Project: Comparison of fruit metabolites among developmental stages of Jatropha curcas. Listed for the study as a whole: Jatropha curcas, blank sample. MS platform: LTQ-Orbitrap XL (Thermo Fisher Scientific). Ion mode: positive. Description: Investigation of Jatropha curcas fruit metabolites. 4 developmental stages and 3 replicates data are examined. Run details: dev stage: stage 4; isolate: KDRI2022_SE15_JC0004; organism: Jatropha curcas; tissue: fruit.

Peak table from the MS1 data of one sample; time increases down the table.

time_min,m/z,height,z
0.41,419.442,4.2e4,-
0.47,235.169,4.5e4,-
0.57,821.909,3.3e4,-
0.66,415.950,3.6e4,-
0.79,176.013,2.3e5,-
0.89,235.175,6.6e4,-
0.98,419.442,4.5e4,-
1.27,415.950,3.3e4,-
1.34,554.602,4.3e4,-
1.37,549.267,3.9e4,-
1.43,564.602,6.5e4,-
1.53,198.001,3.9e4,-
1.56,173.030,3.3e5,-
1.60,151.018,3.6e4,-
1.60,378.045,3.3e4,-
1.66,181.102,6.3e4,-
1.69,235.175,7.6e4,-
1.83,162.071,2.6e5,-
1.86,415.449,5.4e4,-
1.96,534.937,4.3e4,-
1.99,171.035,2.0e5,-
1.99,552.355,4.6e4,-
1.99,416.953,3.8e4,-
2.02,158.000,5.1e4,-
2.12,102.013,3.2e5,-
2.22,235.169,3.9e4,-
2.25,541.616,6.4e4,-
2.44,102.013,2.7e5,-
2.48,423.202,4.9e4,-
2.54,235.186,8.1e4,-
2.54,235.175,7.9e4,-
2.54,412.202,7.7e4,-
2.54,269.211,3.8e4,-
2.78,185.117,3.6e4,-
2.85,812.921,4.8e4,-
2.95,141.091,3.4e4,-
2.98,106.992,1.2e5,-
2.98,580.929,3.4e4,-
3.01,116.976,6.9e4,-
3.05,558.585,4.7e4,-
3.05,266.123,4.4e4,-
3.08,132.004,2.9e5,-
3.28,419.191,4.7e4,2
3.28,235.171,3.8e4,-
3.41,535.270,3.9e4,-
3.44,213.149,4.2e4,-
3.48,199.133,4.3e4,-
3.48,241.216,3.3e4,-
3.51,279.159,4.3e4,-
3.54,235.175,6.2e4,-
3.58,235.169,3.9e4,-
3.64,235.185,8.2e4,-
3.68,415.198,6.0e4,-
3.74,553.930,4.6e4,-
3.78,342.300,4.1e4,-
3.81,1132.738,3.3e4,-
3.81,1125.685,3.3e4,-
3.84,102.013,1.8e5,-
3.84,415.449,5.5e4,-
3.84,547.935,3.7e4,-
3.87,553.261,7.1e4,3
3.87,269.247,5.4e4,-
3.87,570.325,3.9e4,-
3.91,419.442,4.7e4,-
3.94,223.058,9.9e4,-
3.94,116.976,5.4e4,-
3.94,107.070,4.3e4,-
3.94,194.042,3.8e4,-
3.94,173.117,3.5e4,-
3.97,176.032,1.5e5,-
3.97,252.217,4.9e4,-
4.01,1146.754,1.9e5,1
4.01,436.342,1.4e5,1
4.01,134.063,7.7e4,-
4.01,208.191,5.5e4,-
4.01,196.154,5.0e4,-
4.04,119.107,7.0e4,-
4.11,328.321,1.0e5,1
4.14,137.133,3.7e4,-
4.14,179.070,3.4e4,-
4.17,182.985,1.5e5,1
4.20,235.186,5.9e4,-
4.27,195.063,8.1e4,-
4.30,204.027,2.2e5,-
4.30,181.011,5.6e4,-
4.30,236.089,5.0e4,-
4.30,175.036,3.5e4,-
4.30,269.081,3.4e4,-
4.33,178.037,5.7e4,-
4.33,235.174,5.3e4,-
4.33,163.060,5.1e4,-
4.33,141.091,3.3e4,-
4.37,209.024,4.2e4,-
4.40,415.198,6.0e4,-
4.43,255.232,9.8e4,-
4.43,235.169,3.5e4,-
4.46,551.853,1.1e5,-
4.46,178.027,4.2e4,-
4.46,102.093,4.2e4,-
4.49,1139.652,3.7e4,-
